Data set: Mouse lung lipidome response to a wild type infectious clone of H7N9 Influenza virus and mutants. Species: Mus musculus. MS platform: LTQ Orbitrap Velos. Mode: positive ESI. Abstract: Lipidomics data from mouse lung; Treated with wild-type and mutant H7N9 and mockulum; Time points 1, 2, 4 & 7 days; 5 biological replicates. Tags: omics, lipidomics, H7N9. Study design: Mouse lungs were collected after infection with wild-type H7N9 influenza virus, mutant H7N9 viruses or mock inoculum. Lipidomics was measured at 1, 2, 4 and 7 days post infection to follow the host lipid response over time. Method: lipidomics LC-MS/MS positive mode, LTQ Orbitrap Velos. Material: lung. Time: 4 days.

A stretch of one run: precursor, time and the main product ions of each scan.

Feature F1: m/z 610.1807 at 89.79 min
MZ = 149.0442 221.0832 239.0938 281.0499 283.2621 285.0084 299.0605 355.0682 400.9835 415.0346
rel. int. = 16 25 13 13 10 28 18 100 11 8

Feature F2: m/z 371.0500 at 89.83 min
MZ = 128.9509 146.9660 195.0640 241.1417 259.1498 311.1559 328.9632 352.2327 353.1582 355.0649
rel. int. = 29 25 15 25 100 13 77 12 41 36

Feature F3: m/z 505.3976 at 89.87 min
MZ = 311.1368 405.4280 417.2120 431.2159 445.3781 447.2802 460.3063 487.4250 488.6582 505.3945
rel. int. = 9 11 19 15 43 30 16 100 23 43

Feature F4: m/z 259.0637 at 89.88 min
MZ = 157.0037 161.1561 199.0666 201.0919 213.1088 217.0027 227.1147 231.1624 241.1950 242.1343
rel. int. = 31 11 17 9 9 49 10 15 100 26

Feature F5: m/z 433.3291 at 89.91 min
MZ = 85.0820 127.0579 141.0646 275.0949 289.0908 293.1339 307.1710 320.9287 322.8999 415.3565
rel. int. = 25 55 66 91 100 33 25 67 44 22

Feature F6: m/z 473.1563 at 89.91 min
MZ = 103.0747 116.9675 123.0411 181.0825 195.0350 209.0773 237.0823 267.1192 296.9408 361.1557
rel. int. = 13 42 11 10 100 14 10 15 18 13

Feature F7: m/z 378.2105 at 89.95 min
MZ = 115.0828 290.2225 318.0867 319.0871 320.1012 321.2046 343.2652 359.4136 360.2535 361.2607
rel. int. = 13 14 20 33 21 18 16 29 100 59

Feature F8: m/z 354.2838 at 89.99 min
MZ = 103.0653 175.0592 336.3553 337.2119
rel. int. = 100 72 8 29

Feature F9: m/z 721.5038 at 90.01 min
MZ = 123.0412 181.0829 184.0723 185.0758
rel. int. = 4 5 100 16

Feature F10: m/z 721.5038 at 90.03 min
MZ = 184.0551 489.4537 533.3804 597.6301 623.5760 661.4188 663.5261 702.9030 703.6766 704.5719
rel. int. = 46 25 27 37 26 100 39 25 78 33

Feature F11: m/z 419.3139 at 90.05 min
MZ = 71.0980 85.1190 127.0264 148.8871 261.1576 275.0312 289.1256 293.0768 359.2000 401.1851
rel. int. = 7 17 60 9 5 100 7 27 6 24

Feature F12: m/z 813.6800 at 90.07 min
MZ = 184.0034 628.6173 673.6609 728.5140 753.6355 754.6857 755.7667 756.6963 795.7203
rel. int. = 100 24 5 7 9 11 7 5 35
